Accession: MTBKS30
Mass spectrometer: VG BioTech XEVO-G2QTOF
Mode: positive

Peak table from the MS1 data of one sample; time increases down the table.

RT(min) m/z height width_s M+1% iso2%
6.58 167.144 1.5e2 5 - -
6.58 224.164 4.7e2 7 - -
6.58 618.312 1.6e2 5 - -
6.58 602.280 1.4e2 6 - -
6.58 154.989 1.3e2 4 - -
6.59 602.267 1.8e2 6 - -
6.59 423.287 1.4e2 3 - -
6.60 295.227 1.5e2 13 - -
6.60 223.991 1.5e2 5 - -
6.61 551.171 2.2e2 5 - -
6.61 325.588 2.2e2 7 - -
6.61 303.579 2.0e2 5 - -
6.61 324.086 1.4e2 8 - -
6.61 707.352 1.2e2 7 - -
6.62 324.093 4.5e2 5 - -
6.62 316.103 3.4e2 5 - -
6.62 334.088 3.0e2 6 - -
6.62 528.145 1.7e2 5 - -
6.62 316.610 1.6e2 4 - -
6.62 304.570 1.5e2 4 - -
6.62 1090.315 1.4e2 7 - -
6.62 148.058 1.3e2 7 - -
6.62 326.589 1.2e2 8 - -
6.64 1019.383 4.9e2 4 - -
6.64 595.274 3.7e2 6 - -
6.64 1035.369 3.1e2 4 - -
6.64 496.191 2.8e2 4 - -
6.64 1075.303 2.1e2 4 - -
6.64 558.265 2.0e2 5 - -
6.66 467.248 4.5e2 5 - -
6.66 491.173 4.3e2 5 28 -
6.66 674.368 1.4e2 7 - -
6.66 648.200 1.2e2 8 - -
6.67 334.083 5.1e2 3 - -
6.67 836.422 2.1e2 6 - -
6.67 553.241 1.4e2 7 - -
6.67 130.052 1.3e2 10 - -
6.68 537.245 2.5e2 7 - -
6.68 130.009 1.6e2 8 - -
6.71 401.219 2.2e2 5 - -
6.72 186.982 1.3e2 2 - -
6.73 494.180 3.1e2 3 - -
6.73 188.958 1.2e2 3 - -
6.74 130.006 4.2e2 4 - -
6.75 139.988 2.2e2 1 - -
6.75 293.206 1.7e2 2 - -
6.75 149.932 1.5e2 3 - -
6.75 141.984 1.4e2 3 - -
6.75 586.288 3.0e2 3 - -
6.75 113.018 2.2e2 1 - -
6.75 143.040 1.9e2 6 - -
6.75 130.965 1.6e2 6 - -
6.75 171.990 1.3e2 2 - -
6.75 465.235 1.2e2 3 - -
6.76 579.184 5.1e2 2 40 -
6.76 540.233 3.9e2 3 - -
6.76 587.288 2.0e2 1 - -
6.76 595.242 1.6e2 2 - -
6.76 190.961 1.3e2 3 - -
6.76 579.175 5.1e2 3 40 -
6.76 224.164 3.4e2 2 - -
6.76 102.013 1.5e2 4 - -
6.77 557.253 3.0e2 3 - -
6.77 511.185 1.9e2 2 - -
6.77 190.953 1.6e2 2 - -
6.77 199.166 1.2e2 2 - -
6.78 224.161 4.2e2 1 - -
6.78 523.222 3.8e2 4 - -
6.78 559.249 2.6e2 3 42 -
6.78 90.504 2.2e2 2 - -
6.78 171.993 1.5e2 2 - -
6.78 510.174 2.6e2 3 - -
6.78 111.522 2.3e2 3 - -
6.78 579.193 2.0e2 1 - -
6.78 91.505 1.8e2 2 - -
6.78 293.211 1.6e2 1 - -
6.78 147.931 1.5e2 3 - -
6.78 94.045 1.4e2 3 - -
6.78 355.100 1.2e2 3 - -
6.79 587.278 1.2e2 2 - -
6.80 494.191 1.6e2 2 - -
6.80 510.191 2.6e2 2 - -
6.80 481.220 2.5e2 3 - -
6.80 186.953 1.7e2 1 - -
6.80 586.289 2.3e2 1 - -
6.80 130.049 1.6e2 2 - -
6.80 223.988 1.3e2 2 - -
6.81 130.968 1.7e2 1 - -
6.81 163.039 4.1e2 7 - -
6.81 509.192 4.0e2 3 - -
6.81 269.214 1.2e2 1 - -
6.81 558.257 4.2e2 1 - -
6.81 130.004 3.3e2 1 - -
6.81 528.201 2.8e2 2 - -
6.81 441.296 2.2e2 2 - -
6.82 293.209 1.3e2 1 - -
6.82 91.502 1.2e2 1 - -
6.82 449.109 3.9e2 1 - -
6.82 153.127 1.9e2 1 - -
6.82 271.239 1.6e2 1 - -
